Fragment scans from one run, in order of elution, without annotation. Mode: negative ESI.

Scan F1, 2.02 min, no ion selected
378.75  999, 427.92  772, 394.25  681,
481.12  636, 558.69  636, 474.00  545,
486.12  454, 386.00  363, 400.75  363,
419.25  363, 338.71  272, 437.50  272,
413.80  182

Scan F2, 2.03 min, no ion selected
379.08  999, 358.00  937, 428.22  843,
553.50  749, 399.00  437, 619.00  375,
319.12  187, 342.29  187, 374.60  187,
493.12  187, 362.00  125, 439.29  94

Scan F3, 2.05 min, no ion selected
425.00  999, 321.00  888, 402.07  518,
386.00  444, 338.22  407, 439.25  296,
378.20  148, 418.71  111

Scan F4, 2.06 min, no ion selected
429.65  999, 329.27  804, 441.06  585,
302.00  439, 649.00  439, 363.20  390,
405.20  390, 421.00  366, 499.50  317,
319.38  292, 540.82  244, 371.25  195,
532.33  171, 415.50  146, 594.60  146,
314.15  122, 561.00  97, 486.71  73

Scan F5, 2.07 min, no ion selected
359.11  999, 315.00  599, 533.00  511,
492.40  400, 553.60  266, 385.18  222,
419.15  222, 302.71  67, 404.50  44,
823.50  44

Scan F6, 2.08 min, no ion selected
542.50  999, 409.50  666, 302.88  583,
484.50  416, 344.67  333, 778.50  333,
340.88  250, 404.64  208, 469.50  83

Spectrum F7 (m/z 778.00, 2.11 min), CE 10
777.92  999, 717.98  511, 573.86  464,
469.96  416, 360.94  392, 379.01  392,
595.93  369, 300.16  345, 697.92  309,
593.90  297, 457.98  285, 570.00  285,
591.97  274, 172.05  262, 468.98  262,
633.94  262, 654.03  262, 390.92  250

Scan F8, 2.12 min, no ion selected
422.57  999, 470.00  599, 503.00  539,
322.33  280, 379.50  260, 301.57  200,
358.42  180, 455.25  160, 474.09  160,
331.71  60

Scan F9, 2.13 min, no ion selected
540.41  999, 452.15  478, 480.62  298,
524.36  237, 358.21  89, 417.60  65,
508.04  63, 409.69  61, 405.47  59,
532.21  49, 343.00  39, 437.10  32,
462.20  32, 392.73  28, 491.33  28,
706.60  24

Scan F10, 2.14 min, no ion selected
540.35  999, 452.15  829, 524.25  219,
480.31  130, 392.71  53, 437.04  46,
423.20  28, 409.13  27, 552.07  23

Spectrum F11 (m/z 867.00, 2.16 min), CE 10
473.20  999, 474.25  409, 453.19  90,
866.85  90, 475.14  81, 518.95  77,
475.34  73, 446.88  64, 255.25  53,
576.91  53, 690.86  49, 452.18  48,
684.90  44, 604.87  40, 662.90  40,
563.03  39, 622.98  39, 514.88  37

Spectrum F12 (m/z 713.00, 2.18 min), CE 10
712.96  999, 473.19  856, 631.04  624,
713.21  613, 612.89  502, 592.93  486,
652.92  447, 488.87  425, 632.90  397,
376.98  381, 408.96  364, 504.90  364,
672.85  348, 299.21  342, 692.92  326,
463.06  320, 466.95  320, 414.94  304

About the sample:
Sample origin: Mus musculus
MS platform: ABI Sciex 5500 QTrap
Run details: time: embryonic day 18.5; method: precursor scan 255, negative mode, C18; genotype: Gpx4 knockout; material: embryonic eye lens; chromatography: Reversed phase; Thermo Accucore C18 (100 x 4.6mm, 2um); sample source: Eye lens tissue
Project: Deficiency in glutathione peroxidase 4 (GPX4) results in abnormal lens development and newborn cataract
Repository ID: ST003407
